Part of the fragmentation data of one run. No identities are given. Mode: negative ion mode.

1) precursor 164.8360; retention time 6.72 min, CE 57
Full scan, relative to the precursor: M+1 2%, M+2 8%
69.9154; 1 | 164.8361; 100

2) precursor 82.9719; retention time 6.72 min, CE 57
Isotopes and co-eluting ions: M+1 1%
50.7304; 87 | 67.2071; 100

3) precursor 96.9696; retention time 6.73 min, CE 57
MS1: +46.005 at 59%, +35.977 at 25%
78.9590; 100 | 96.9696; 12

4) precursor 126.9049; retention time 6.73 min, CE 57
58.0772; 2 | 82.9902; 1 | 123.8633; 1 | 126.9050; 100

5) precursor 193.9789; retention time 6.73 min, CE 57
70.9459; 8 | 158.8466; 100 | 177.9034; 4

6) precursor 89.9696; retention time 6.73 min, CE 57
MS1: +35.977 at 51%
69.4871; 91 | 79.7659; 100

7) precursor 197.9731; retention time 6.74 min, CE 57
160.8421; 39 | 162.8391; 100

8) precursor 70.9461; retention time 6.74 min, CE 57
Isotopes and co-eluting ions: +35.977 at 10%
50.6359; 100 | 58.9162; 89

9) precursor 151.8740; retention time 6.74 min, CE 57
71.0546; 6 | 119.9003; 18 | 131.8883; 7 | 151.8740; 100

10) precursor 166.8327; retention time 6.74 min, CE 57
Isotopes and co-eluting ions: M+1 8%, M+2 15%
52.8354; 5 | 76.9180; 4 | 91.1618; 4 | 166.8336; 100

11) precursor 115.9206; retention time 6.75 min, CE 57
99.9258; 89 | 115.9206; 100

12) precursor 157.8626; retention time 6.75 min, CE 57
74.7740; 2 | 120.8967; 3 | 121.4168; 3 | 157.8627; 100

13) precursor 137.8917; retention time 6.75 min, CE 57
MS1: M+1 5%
85.8830; 4 | 89.9766; 4 | 100.9256; 31 | 137.8916; 100

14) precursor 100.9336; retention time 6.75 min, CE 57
73.9465; 17 | 100.9337; 100

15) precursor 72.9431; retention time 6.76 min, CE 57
52.4472; 96 | 67.3557; 100

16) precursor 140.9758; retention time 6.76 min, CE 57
50.4629; 42 | 53.5696; 39 | 70.9458; 100 | 106.3604; 42 | 128.2629; 48

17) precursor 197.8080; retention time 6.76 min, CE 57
160.8421; 35 | 162.8391; 100 | 197.8080; 96

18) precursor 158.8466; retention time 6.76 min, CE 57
112.2695; 3 | 115.2280; 3 | 115.2404; 3 | 158.8468; 100

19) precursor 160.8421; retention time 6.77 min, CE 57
160.7979; 1 | 160.8103; 1 | 160.8422; 100 | 160.8792; 1

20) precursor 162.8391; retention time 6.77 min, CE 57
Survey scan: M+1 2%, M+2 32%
162.8060; 2 | 162.8392; 100 | 162.8815; 1

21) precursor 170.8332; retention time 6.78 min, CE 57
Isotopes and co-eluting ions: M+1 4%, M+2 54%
51.8237; 1 | 52.6307; 1 | 74.3753; 2 | 104.3554; 2 | 113.5448; 2 | 115.2448; 2
125.4739; 2 | 126.8809; 6 | 150.6054; 2 | 170.8331; 100

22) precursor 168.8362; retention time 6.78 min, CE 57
84.8927; 3 | 154.5201; 3 | 168.8361; 100

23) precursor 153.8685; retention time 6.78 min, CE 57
118.8996; 4 | 153.8686; 100

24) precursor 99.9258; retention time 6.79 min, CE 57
65.4467; 2 | 67.4720; 2 | 70.0533; 2 | 99.9259; 100

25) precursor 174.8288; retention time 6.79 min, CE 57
78.9590; 12 | 93.8583; 6 | 103.0929; 5 | 174.8271; 100

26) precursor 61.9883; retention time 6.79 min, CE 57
58.9539; 1 | 61.9883; 100

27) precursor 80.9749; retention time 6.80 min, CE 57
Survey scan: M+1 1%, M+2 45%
54.6226; 98 | 71.1640; 100 | 71.5194; 90

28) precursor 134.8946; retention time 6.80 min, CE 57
99.9258; 18 | 134.8947; 100

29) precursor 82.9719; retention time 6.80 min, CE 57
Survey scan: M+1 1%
66.2719; 100

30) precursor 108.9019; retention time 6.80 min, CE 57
66.8887; 9 | 70.9965; 9 | 108.9019; 100

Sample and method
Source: Homo sapiens; Rickettsia parkeri
Mass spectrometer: Thermo Q Exactive HF hybrid Orbitrap
Run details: treatment: Rickettsia parkeri infection; material: A549 cells; strain: A549; time: 4 days; genotype: Rickettsia parkeri & human
Dataset: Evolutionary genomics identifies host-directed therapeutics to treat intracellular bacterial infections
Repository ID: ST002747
